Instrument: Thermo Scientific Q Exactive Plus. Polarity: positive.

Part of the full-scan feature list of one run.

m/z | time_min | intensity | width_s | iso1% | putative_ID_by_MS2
103.1226 | 0.65 | 1.9e8 | 3 | 7 |
82.0139 | 0.65 | 5.1e7 | 4 | 3 |
100.0241 | 0.65 | 2.1e7 | 3 | 2 |
129.0197 | 0.65 | 8.7e6 | 4 | 12 |
119.1177 | 0.65 | 8.4e6 | 4 | - |
84.0808 | 0.65 | 8.3e6 | 3 | - |
94.5453 | 0.65 | 5.6e6 | 4 | - |
86.0964 | 0.66 | 8.5e8 | 3 | 0 |
110.0085 | 0.66 | 1.2e8 | 3 | 3 |
151.0351 | 0.66 | 9.3e7 | 3 | 4 |
128.0190 | 0.66 | 8.6e7 | 3 | 3 |
82.5372 | 0.66 | 6.5e7 | 4 | 1 |
87.0997 | 0.66 | 4.8e7 | 4 | 2 |
112.0867 | 0.66 | 4.0e7 | 2 | 6 |
94.0449 | 0.66 | 3.4e7 | 4 | - |
241.9993 | 0.66 | 2.9e7 | 3 | 21 |
91.5422 | 0.66 | 2.1e7 | 4 | - |
83.5359 | 0.66 | 1.6e7 | 3 | - |
265.0153 | 0.66 | 1.5e7 | 3 | 21 |
123.0401 | 0.66 | 1.5e7 | 4 | 3 |
111.0093 | 0.66 | 1.5e7 | 3 | 5 |
223.9887 | 0.66 | 1.3e7 | 3 | 20 |
265.1755 | 0.66 | 1.3e7 | 4 | 12 |
83.0376 | 0.66 | 1.2e7 | 3 | - |
171.0976 | 0.66 | 1.1e7 | 3 | 3 |
129.0199 | 0.66 | 1.1e7 | 4 | 9 |
152.0358 | 0.66 | 1.1e7 | 3 | 8 |
83.0147 | 0.66 | 8.9e6 | 3 | - |
169.0456 | 0.66 | 8.2e6 | 3 | 11 |
146.0296 | 0.66 | 7.0e6 | 3 | 11 |
95.0437 | 0.66 | 6.1e6 | 3 | - |
83.0389 | 0.66 | 5.0e6 | 4 | - |
125.9861 | 0.66 | 4.8e6 | 3 | - |
84.9598 | 0.66 | 4.5e6 | 3 | - |
218.9834 | 0.66 | 4.4e6 | 3 | - |
103.1228 | 0.68 | 2.4e8 | 3 | 0 |
235.1650 | 0.68 | 7.3e7 | 3 | 10 | C10H23N2O4+
109.0808 | 0.68 | 2.9e7 | 4 | - |
95.0602 | 0.68 | 1.5e7 | 4 | 5 |
219.1701 | 0.68 | 1.1e7 | 4 | 10 | C10H23N2O3+
100.0755 | 0.68 | 6.3e6 | 4 | - |
145.1697 | 0.68 | 4.6e6 | 3 | - |
188.1755 | 0.69 | 3.1e7 | 3 | 10 | N1-Acetylspermidine, C9H21N3O [M+H]+
147.1125 | 0.70 | 4.7e8 | 2 | 6 |
130.0861 | 0.70 | 2.2e8 | 3 | 6 |
84.0809 | 0.70 | 1.0e8 | 3 | 6 |
133.0970 | 0.70 | 6.9e7 | 3 | 5 | C5H13N2O2+
116.0704 | 0.70 | 5.1e7 | 3 | 5 |
115.0865 | 0.70 | 1.3e7 | 3 | 9 |
309.1652 | 0.70 | 1.1e7 | 3 | 11 | fructosyl-lysine, C12H24N2O7 [M+H]+
161.1283 | 0.70 | 5.9e6 | 3 | - | C7H17N2O2+
175.1439 | 0.70 | 5.7e6 | 4 | - |
215.0876 | 0.70 | 5.0e6 | 3 | - |
249.1806 | 0.70 | 5.0e6 | 3 | - |
471.2176 | 0.70 | 4.7e6 | 3 | - |
227.1075 | 0.70 | 4.6e6 | 3 | - |
279.1547 | 0.70 | 4.3e6 | 2 | - |
156.0767 | 0.71 | 7.7e7 | 3 | 6 | C6H9N3O2 [M+H]+
169.0945 | 0.71 | 1.7e7 | 2 | - |
110.0712 | 0.71 | 1.4e7 | 3 | - |
182.0923 | 0.71 | 8.5e6 | 5 | 8 | C8H12N3O2+
175.1188 | 0.71 | 8.3e6 | 4 | - | C6H15N4O2+
185.0685 | 0.71 | 7.0e6 | 3 | - |
189.1595 | 0.71 | 5.8e6 | 4 | - |
178.0586 | 0.71 | 5.2e6 | 3 | - |
265.1115 | 0.74 | 2.9e7 | 3 | 11 | C12H17N4OS+
246.1810 | 0.74 | 1.8e7 | 4 | 11 |
133.0594 | 0.74 | 7.1e6 | 3 | - |
303.1547 | 0.75 | 3.2e7 | 3 | 12 | C13H23N2O6+
205.1181 | 0.75 | 8.8e6 | 6 | 10 | C8H17N2O4+
273.1441 | 0.75 | 7.6e6 | 3 | 11 |
202.1911 | 0.75 | 7.4e6 | 4 | - |
219.1338 | 0.75 | 6.3e6 | 5 | - |
319.1497 | 0.75 | 5.2e6 | 5 | - |
106.0861 | 0.75 | 5.0e6 | 2 | - |
122.5862 | 0.75 | 4.8e6 | 6 | - |
259.1287 | 0.75 | 4.5e6 | 3 | - |
241.0309 | 0.75 | 4.3e6 | 3 | - |
134.1173 | 0.76 | 1.2e8 | 3 | 7 |
147.0762 | 0.76 | 1.0e8 | 3 | 5 | Glutamine, C5H10N2O3 [M+H]+
104.1068 | 0.76 | 8.7e7 | 3 | 6 |
134.0446 | 0.76 | 6.8e7 | 3 | 5 |
173.0919 | 0.76 | 3.4e7 | 3 | 6 |
167.0735 | 0.76 | 2.4e7 | 2 | - |
244.1653 | 0.76 | 1.3e7 | 3 | 12 |
88.0393 | 0.76 | 1.1e7 | 3 | - |
323.1444 | 0.76 | 8.5e6 | 5 | 12 |
132.1129 | 0.76 | 7.7e6 | 3 | - |
317.1703 | 0.76 | 4.8e6 | 3 | 14 |
254.1133 | 0.76 | 4.8e6 | 4 | - |
116.0340 | 0.76 | 4.8e6 | 3 | - |
319.1608 | 0.76 | 4.4e6 | 6 | - |
226.0820 | 0.76 | 4.3e6 | 4 | - |
176.1026 | 0.77 | 4.1e8 | 3 | 7 | Citrulline, C6H13N3O3 [M+H]+
159.0762 | 0.77 | 2.3e8 | 3 | 6 |
120.0653 | 0.77 | 2.1e8 | 3 | 4 |
130.0497 | 0.77 | 1.8e8 | 3 | 5 |
84.0444 | 0.77 | 8.2e7 | 4 | 5 |
214.0585 | 0.77 | 6.0e7 | 3 | - |
198.0845 | 0.77 | 2.2e7 | 3 | 6 |
253.1292 | 0.77 | 2.1e7 | 3 | 10 |
203.1500 | 0.77 | 2.0e7 | 2 | - |
272.1713 | 0.77 | 1.5e7 | 3 | 15 |
351.1980 | 0.77 | 1.3e7 | 2 | - |
243.1337 | 0.77 | 1.1e7 | 3 | - |
115.0864 | 0.77 | 1.1e7 | 3 | - |
91.0581 | 0.77 | 1.1e7 | 3 | - |
170.0421 | 0.77 | 7.8e6 | 2 | - |
225.1231 | 0.77 | 5.2e6 | 3 | - |
287.1597 | 0.77 | 4.3e6 | 3 | - |
177.1002 | 0.77 | 4.2e6 | 3 | - |
148.0601 | 0.78 | 6.6e8 | 3 | 6 | glutamic acid, C5H9NO4 [M+H]+
162.1122 | 0.78 | 6.2e7 | 2 | 7 | C7H16NO3+
102.0548 | 0.78 | 5.1e7 | 3 | 4 |
247.1397 | 0.78 | 2.7e7 | 3 | 9 | C9H19N4O4+
166.0530 | 0.78 | 2.6e7 | 3 | - | Methionine sulfoxide, C5H11NO3S [M+H]+
213.1230 | 0.78 | 2.0e7 | 3 | - |
175.1075 | 0.78 | 1.8e7 | 3 | 17 |
203.0522 | 0.78 | 1.4e7 | 3 | - |
320.1446 | 0.78 | 9.4e6 | 5 | 14 |
219.0263 | 0.78 | 9.0e6 | 3 | - |
289.1501 | 0.78 | 8.8e6 | 4 | 12 |
229.1293 | 0.78 | 7.2e6 | 3 | - |
490.1755 | 0.78 | 6.2e6 | 3 | 20 |
187.0711 | 0.78 | 4.9e6 | 3 | - |
164.0916 | 0.78 | 4.6e6 | 3 | - |
177.0868 | 0.78 | 4.3e6 | 3 | - |
175.0711 | 0.80 | 5.7e7 | 2 | - |
305.1338 | 0.80 | 1.9e7 | 5 | 13 | C12H21N2O7+
205.0816 | 0.80 | 1.0e7 | 3 | - |
143.1177 | 0.80 | 5.4e6 | 2 | - |
141.0656 | 0.81 | 5.1e7 | 3 | 7 |
171.0762 | 0.81 | 4.6e7 | 3 | - |
147.1207 | 0.81 | 3.9e7 | 3 | 5 |
161.0919 | 0.81 | 2.7e7 | 3 | - |
104.0704 | 0.81 | 2.3e7 | 4 | - |
310.1127 | 0.81 | 1.9e7 | 3 | - | C11H20NO9+
276.1187 | 0.81 | 1.6e7 | 3 | 12 |
161.1283 | 0.81 | 9.8e6 | 3 | - |
162.0759 | 0.81 | 9.7e6 | 3 | - |
457.1655 | 0.81 | 6.3e6 | 2 | - |
190.1183 | 0.81 | 5.9e6 | 3 | - |
249.1078 | 0.81 | 5.4e6 | 3 | - |
116.0704 | 0.82 | 5.7e8 | 2 | 6 |
131.1177 | 0.82 | 8.7e7 | 2 | 6 | C6H14N2O [M+H]+
222.0970 | 0.82 | 4.0e7 | 3 | 8 | C8H16NO6+
114.0912 | 0.82 | 2.8e7 | 3 | - |
189.1230 | 0.82 | 2.3e7 | 3 | 8 |
186.0758 | 0.82 | 2.2e7 | 5 | 8 | C8H12NO4+
138.0548 | 0.82 | 1.9e7 | 2 | 7 |
369.1498 | 0.82 | 1.5e7 | 3 | - |
260.0528 | 0.82 | 1.4e7 | 4 | - |
384.1492 | 0.82 | 1.1e7 | 3 | - |
176.0917 | 0.82 | 1.0e7 | 3 | - |
190.1434 | 0.82 | 9.2e6 | 3 | - |
244.0792 | 0.82 | 8.4e6 | 3 | - |
337.1600 | 0.82 | 7.9e6 | 4 | - |
144.0654 | 0.82 | 6.2e6 | 3 | - |
130.0860 | 0.83 | 4.7e7 | 2 | 12 |
246.1081 | 0.83 | 1.5e7 | 3 | 14 |
144.1018 | 0.83 | 1.3e7 | 3 | 9 |
219.0974 | 0.83 | 7.5e6 | 3 | - |
101.0595 | 0.83 | 5.3e6 | 2 | - |
159.1490 | 0.84 | 1.4e9 | 4 | 8 | C3:0 Cadaverine, C8H18N2O [M+H]+
118.0860 | 0.84 | 6.2e8 | 3 | 0 |
229.1544 | 0.84 | 3.8e8 | 2 | 12 |
146.1366 | 0.84 | 2.9e8 | 3 | 3 |
182.0809 | 0.84 | 2.4e8 | 2 | 10 | C9H12NO3+
128.1068 | 0.84 | 2.0e8 | 2 | - |
204.0864 | 0.84 | 1.3e8 | 4 | 8 | C8H14NO5+
137.0456 | 0.84 | 1.0e8 | 2 | 5 |
153.0405 | 0.84 | 4.9e7 | 3 | - |
277.1754 | 0.84 | 4.6e7 | 2 | 13 | C12H25N2O5+
142.1225 | 0.84 | 4.6e7 | 2 | 8 | C8H16NO+
133.0316 | 0.84 | 4.3e7 | 2 | - |
136.0755 | 0.84 | 4.3e7 | 2 | 8 | C8H10NO+
165.0545 | 0.84 | 4.1e7 | 2 | 11 |
187.1074 | 0.84 | 4.1e7 | 3 | 9 |
217.1181 | 0.84 | 3.7e7 | 3 | 8 |
215.1388 | 0.84 | 3.6e7 | 3 | 11 | Valylproline, C10H18N2O3 [M+H]+
119.0894 | 0.84 | 3.4e7 | 3 | 5 |
203.1388 | 0.84 | 3.2e7 | 3 | 5 |
241.1543 | 0.84 | 2.6e7 | 3 | 12 | C12H21N2O3+
173.0919 | 0.84 | 2.5e7 | 3 | - |
145.1392 | 0.84 | 2.5e7 | 2 | - |
174.0759 | 0.84 | 2.3e7 | 3 | 8 | C7H12NO4+
84.0808 | 0.84 | 2.2e7 | 3 | - |
113.0343 | 0.84 | 2.1e7 | 3 | - |
203.1022 | 0.84 | 1.9e7 | 3 | 11 |
231.0973 | 0.84 | 1.9e7 | 3 | 7 |
291.1910 | 0.84 | 1.4e7 | 3 | 15 | C13H27N2O5+
245.1493 | 0.84 | 1.4e7 | 3 | 11 |
186.0870 | 0.84 | 1.4e7 | 3 | - |
245.1129 | 0.84 | 1.4e7 | 3 | - |
123.0438 | 0.84 | 1.4e7 | 2 | - |
385.1599 | 0.84 | 1.4e7 | 2 | - |
230.1133 | 0.84 | 1.3e7 | 3 | - |
274.0917 | 0.84 | 1.3e7 | 3 | 14 | C11H16NO7+
227.1023 | 0.84 | 1.2e7 | 2 | 13 |
236.1027 | 0.84 | 1.2e7 | 2 | - |
247.1286 | 0.84 | 1.1e7 | 3 | - |
145.1410 | 0.84 | 1.0e7 | 2 | - |
151.0615 | 0.84 | 1.0e7 | 2 | - |
104.0526 | 0.84 | 9.1e6 | 2 | - |
212.1390 | 0.84 | 8.3e6 | 2 | - |
351.1755 | 0.84 | 8.1e6 | 3 | 17 |
160.1460 | 0.84 | 8.1e6 | 2 | - |
409.1811 | 0.84 | 7.7e6 | 2 | - |
307.1857 | 0.84 | 7.7e6 | 2 | - |
102.0911 | 0.84 | 7.7e6 | 3 | - |
244.1288 | 0.84 | 7.6e6 | 3 | - |
166.0720 | 0.84 | 7.5e6 | 2 | - |
147.0438 | 0.84 | 7.0e6 | 2 | - |
121.0646 | 0.84 | 6.8e6 | 3 | - |
119.0489 | 0.84 | 6.7e6 | 2 | - |
261.1442 | 0.84 | 6.4e6 | 3 | - |
321.1651 | 0.84 | 6.0e6 | 2 | - |
227.1388 | 0.84 | 6.0e6 | 3 | - |
152.0540 | 0.84 | 5.6e6 | 3 | - |
230.1861 | 0.84 | 4.9e6 | 2 | - |
303.2750 | 0.84 | 4.7e6 | 2 | - |
233.1493 | 0.84 | 4.7e6 | 3 | - |
168.1128 | 0.84 | 4.6e6 | 2 | - |
302.1342 | 0.84 | 4.2e6 | 6 | - |
145.1907 | 0.84 | 4.1e6 | 2 | - |
294.1179 | 0.85 | 5.1e6 | 3 | - |
217.1544 | 0.85 | 5.1e6 | 3 | - |
226.1549 | 0.85 | 4.5e6 | 3 | - |
86.0964 | 0.86 | 1.3e8 | 4 | - |
118.0861 | 0.88 | 2.5e8 | 5 | - |
150.0582 | 0.89 | 5.2e7 | 6 | - | Methionine, C5H11NO2S [M+H]+
132.1017 | 0.90 | 7.9e8 | 5 | 0 |
86.0965 | 0.90 | 2.8e8 | 4 | 0 |
87.0998 | 0.90 | 1.6e7 | 7 | 2 |
279.1337 | 0.90 | 5.1e6 | 7 | - | C14H19N2O4+
133.1051 | 0.92 | 5.3e7 | 4 | 3 |
173.1647 | 0.92 | 2.0e7 | 5 | 11 | C9H21N2O+
190.1072 | 0.92 | 7.9e6 | 6 | 8 | C8H16NO4+
86.0965 | 0.93 | 1.6e8 | 5 | 0 |
124.0392 | 0.93 | 9.0e6 | 9 | 7 |
127.0501 | 0.93 | 5.3e6 | 7 | - |
166.0862 | 0.98 | 4.2e7 | 6 | 10 | C9H12NO2+
120.0807 | 0.98 | 2.2e7 | 6 | 7 |
118.0862 | 1.26 | 3.1e8 | 2 | 5 |
160.1333 | 1.26 | 6.0e7 | 2 | 8 |
130.0863 | 1.26 | 3.3e7 | 2 | 6 |
173.0921 | 1.26 | 7.1e6 | 2 | - |
203.1026 | 1.26 | 6.3e6 | 2 | - |
84.0809 | 1.26 | 6.1e6 | 3 | 5 |
186.0873 | 1.26 | 4.8e6 | 2 | - |
137.0458 | 1.28 | 1.6e8 | 3 | 5 |
204.0867 | 1.28 | 1.4e8 | 3 | 10 |
146.1368 | 1.28 | 8.8e7 | 2 | - |
124.0393 | 1.28 | 8.4e7 | 3 | 5 |
133.0318 | 1.28 | 8.1e7 | 2 | - |
229.1547 | 1.28 | 7.3e7 | 4 | 11 |
128.1070 | 1.28 | 6.6e7 | 2 | 8 |
113.0345 | 1.28 | 3.8e7 | 3 | 4 |
217.1184 | 1.28 | 3.1e7 | 3 | - |
187.1077 | 1.28 | 2.7e7 | 2 | - |
277.1758 | 1.28 | 2.3e7 | 3 | - | C12H25N2O5+
104.0528 | 1.28 | 1.7e7 | 3 | - |
186.0761 | 1.28 | 1.7e7 | 3 | 8 |
151.0617 | 1.28 | 1.6e7 | 3 | - |
203.1391 | 1.28 | 1.5e7 | 3 | - |
274.0920 | 1.28 | 1.4e7 | 3 | - | C11H16NO7+
152.0542 | 1.28 | 1.3e7 | 2 | 5 |
245.1133 | 1.28 | 1.2e7 | 3 | 10 |
231.0976 | 1.28 | 1.0e7 | 2 | - |
215.1392 | 1.28 | 1.0e7 | 5 | 8 |
227.1027 | 1.28 | 9.6e6 | 3 | - |
174.0762 | 1.28 | 9.6e6 | 3 | - | C7H12NO4+
166.0724 | 1.28 | 9.5e6 | 4 | - |
245.1496 | 1.28 | 9.4e6 | 3 | - | C11H21N2O4+
116.0706 | 1.28 | 7.4e6 | 3 | 4 |
145.1275 | 1.28 | 7.1e6 | 3 | - |
145.1395 | 1.28 | 6.9e6 | 2 | - |
130.0499 | 1.28 | 5.7e6 | 4 | 5 |
244.0816 | 1.28 | 5.0e6 | 4 | - |
119.0491 | 1.34 | 9.0e6 | 3 | 8 |
182.0811 | 1.35 | 2.9e8 | 5 | 9 |
165.0546 | 1.35 | 5.2e7 | 5 | 10 |
136.0757 | 1.35 | 4.7e7 | 5 | 8 | C8H10NO+
123.0440 | 1.35 | 1.7e7 | 5 | 6 |
147.0440 | 1.35 | 8.0e6 | 5 | 9 |
91.0542 | 1.35 | 4.9e6 | 5 | 8 |
159.1491 | 1.39 | 8.0e8 | 5 | 8 |
142.1226 | 1.39 | 2.9e7 | 5 | 8 | C8H16NO+
160.1465 | 1.39 | 5.2e6 | 4 | 7 |
337.1602 | 1.43 | 7.2e6 | 5 | 14 | C13H25N2O8+
132.0964 | 1.46 | 5.2e6 | 3 | - |
226.1549 | 1.46 | 4.2e6 | 5 | 14 | C11H20N3O2+
86.0965 | 1.47 | 2.4e8 | 5 | 6 |
294.1181 | 1.47 | 9.2e6 | 5 | 11 |
276.1077 | 1.47 | 5.2e6 | 5 | 12 | C11H18NO7+
132.0971 | 1.47 | 4.8e6 | 5 | - |
101.0233 | 1.48 | 8.3e6 | 6 | 4 |
86.0965 | 1.49 | 2.6e8 | 8 | 6 |
175.1078 | 1.49 | 7.8e6 | 5 | 8 |
166.0863 | 1.51 | 1.8e7 | 28 | 10 | C9H12NO2+
120.0808 | 1.51 | 9.2e6 | 28 | 8 |
121.0648 | 1.52 | 4.5e6 | 6 | 7 |
86.0603 | 1.56 | 4.5e6 | 7 | 4 |
247.1289 | 1.57 | 4.3e6 | 5 | 11 |
291.1914 | 1.60 | 6.9e6 | 9 | 15 |
132.1018 | 1.61 | 7.3e8 | 14 | 0 |
133.1052 | 1.61 | 4.7e7 | 14 | 2 |
86.0966 | 1.62 | 1.7e8 | 8 | 0 |
127.0502 | 1.66 | 1.7e7 | 6 | 5 |
137.0458 | 1.73 | 5.3e6 | 9 | 5 |
190.1075 | 1.77 | 4.7e6 | 6 | 8 | C8H16NO4+
86.0966 | 1.79 | 5.1e6 | 13 | - |
88.0758 | 1.83 | 1.0e7 | 3 | - | C4H10NO+
151.0967 | 1.83 | 4.6e6 | 8 | 6 |
88.0758 | 1.88 | 2.5e7 | 4 | - |
153.0408 | 1.93 | 4.7e6 | 8 | 5 |
88.0757 | 2.03 | 5.1e7 | 3 | - |
88.0758 | 2.06 | 6.1e7 | 3 | 0 |
88.0758 | 2.08 | 5.9e7 | 3 | 0 |
114.0914 | 2.10 | 4.4e6 | 31 | - |
88.0758 | 2.16 | 1.9e7 | 4 | - |
114.0914 | 2.19 | 4.6e6 | 5 | - |
114.0914 | 2.26 | 4.8e6 | 4 | - |
100.0757 | 2.28 | 4.3e6 | 4 | - |
166.0864 | 2.31 | 9.3e6 | 4 | - |
173.1649 | 2.31 | 5.2e6 | 6 | - | C9H21N2O+
114.0914 | 2.31 | 5.0e6 | 4 | - |
120.0808 | 2.31 | 4.8e6 | 4 | - |
215.1392 | 2.43 | 7.6e6 | 34 | 10 | Valylproline, C10H18N2O3 [M+H]+
100.0756 | 2.49 | 2.7e7 | 3 | - |
173.1649 | 2.51 | 2.3e7 | 9 | 10 | C9H21N2O+
120.0808 | 2.53 | 6.6e7 | 7 | - |
100.0756 | 2.61 | 4.6e7 | 9 | 0 |
167.0896 | 2.64 | 2.4e7 | 9 | - |
166.0863 | 2.70 | 3.8e8 | 9 | 10 | C9H12NO2+
120.0807 | 2.70 | 1.9e8 | 9 | 0 |
121.0841 | 2.70 | 1.6e7 | 9 | 4 |
103.0542 | 2.70 | 1.3e7 | 7 | 9 |
114.0914 | 2.83 | 6.6e6 | 31 | - |
114.0914 | 2.97 | 7.1e6 | 9 | - |
100.0757 | 3.05 | 4.4e6 | 4 | - |
114.0914 | 3.23 | 8.3e6 | 9 | - |
114.0914 | 3.30 | 8.7e6 | 5 | - |
195.1228 | 3.40 | 1.2e7 | 11 | 9 |
240.1807 | 3.40 | 7.1e6 | 10 | 10 |
114.0914 | 3.42 | 9.4e6 | 8 | - |
220.1182 | 3.42 | 8.3e6 | 9 | 10 | pantothenic acid, C9H17NO5 [M+H]+
114.0914 | 3.65 | 1.2e7 | 9 | - |
114.0914 | 3.88 | 1.7e7 | 14 | - |
279.1341 | 3.94 | 6.7e6 | 7 | 15 |
114.0914 | 3.97 | 1.8e7 | 5 | - |
187.1442 | 4.07 | 3.3e7 | 7 | 9 | N-(5-acetamidopentyl)acetamide, C9H18N2O2 [M+H]+
114.0914 | 4.10 | 2.1e7 | 8 | - |
148.1122 | 4.10 | 6.9e6 | 4 | 11 | C10H14N+
165.1388 | 4.12 | 4.6e6 | 5 | 10 | C10H17N2+
114.0914 | 4.25 | 2.4e7 | 10 | - |
245.1498 | 4.37 | 6.9e6 | 4 | 11 | C11H21N2O4+
239.1490 | 4.48 | 4.5e7 | 5 | 11 |
256.1755 | 4.48 | 1.7e7 | 5 | 10 | C10H22O6 [M+NH4]+
284.2068 | 4.48 | 1.6e7 | 5 | 13 |
160.1333 | 4.51 | 4.3e6 | 5 | 8 |
205.0972 | 4.53 | 1.2e8 | 5 | 12 |
188.0706 | 4.53 | 7.4e7 | 5 | 12 |
391.2075 | 4.53 | 4.5e6 | 33 | 19 |
253.1282 | 4.54 | 4.7e6 | 4 | 10 |
270.1548 | 4.54 | 4.5e6 | 4 | 11 |
114.0914 | 4.55 | 3.0e7 | 20 | 6 |
229.1548 | 4.57 | 5.8e7 | 12 | 12 |
187.1806 | 4.65 | 3.7e7 | 4 | 10 |
114.0914 | 4.72 | 2.0e7 | 3 | - |
201.1598 | 4.91 | 2.4e7 | 5 | 11 | C10H20N2O2 [M+H]+
114.0914 | 4.96 | 4.3e7 | 15 | - |
300.2017 | 5.04 | 4.4e7 | 4 | 13 |
283.1752 | 5.04 | 2.2e7 | 4 | 13 |
328.2330 | 5.04 | 8.8e6 | 4 | 15 |
144.0809 | 5.12 | 5.4e6 | 4 | 10 |
314.1811 | 5.13 | 8.4e6 | 3 | 12 |
114.0914 | 5.14 | 4.7e7 | 11 | - |
114.0914 | 5.19 | 4.9e7 | 4 | - |
130.1591 | 5.36 | 1.2e7 | 5 | 8 |
344.2278 | 5.48 | 4.7e7 | 4 | 15 |
327.2013 | 5.48 | 1.3e7 | 4 | 14 | C14H30O8 [M+H]+
407.2386 | 5.48 | 6.4e6 | 10 | 20 |
284.1704 | 5.55 | 6.8e6 | 5 | 12 |
358.2072 | 5.59 | 1.0e7 | 3 | 15 |
263.1391 | 5.60 | 8.0e6 | 30 | 15 |
270.1498 | 5.60 | 5.8e6 | 4 | 14 |
225.1236 | 5.66 | 1.2e7 | 4 | 11 |
303.1915 | 5.68 | 4.6e6 | 4 | 14 |
231.1129 | 5.70 | 4.7e7 | 4 | 15 | Tetrahydroharman-3-carboxylic acid, C13H14N2O2 [M+H]+
215.1757 | 5.73 | 5.1e6 | 6 | 11 |
202.1388 | 5.85 | 1.1e7 | 3 | 24 |
388.2539 | 5.87 | 5.3e7 | 4 | 18 | C16H34O9 [M+NH4]+
371.2276 | 5.87 | 9.7e6 | 4 | 18 |
303.1916 | 5.97 | 6.0e6 | 4 | 14 | C14H27N2O5+
402.2333 | 5.99 | 7.7e6 | 4 | 17 |
231.1130 | 6.01 | 1.4e7 | 4 | 14 | Tetrahydroharman-3-carboxylic acid, C13H14N2O2 [M+H]+
450.2445 | 6.01 | 5.2e6 | 5 | 20 |
328.1967 | 6.06 | 9.3e6 | 5 | 14 |
202.1388 | 6.19 | 8.8e6 | 3 | 22 |
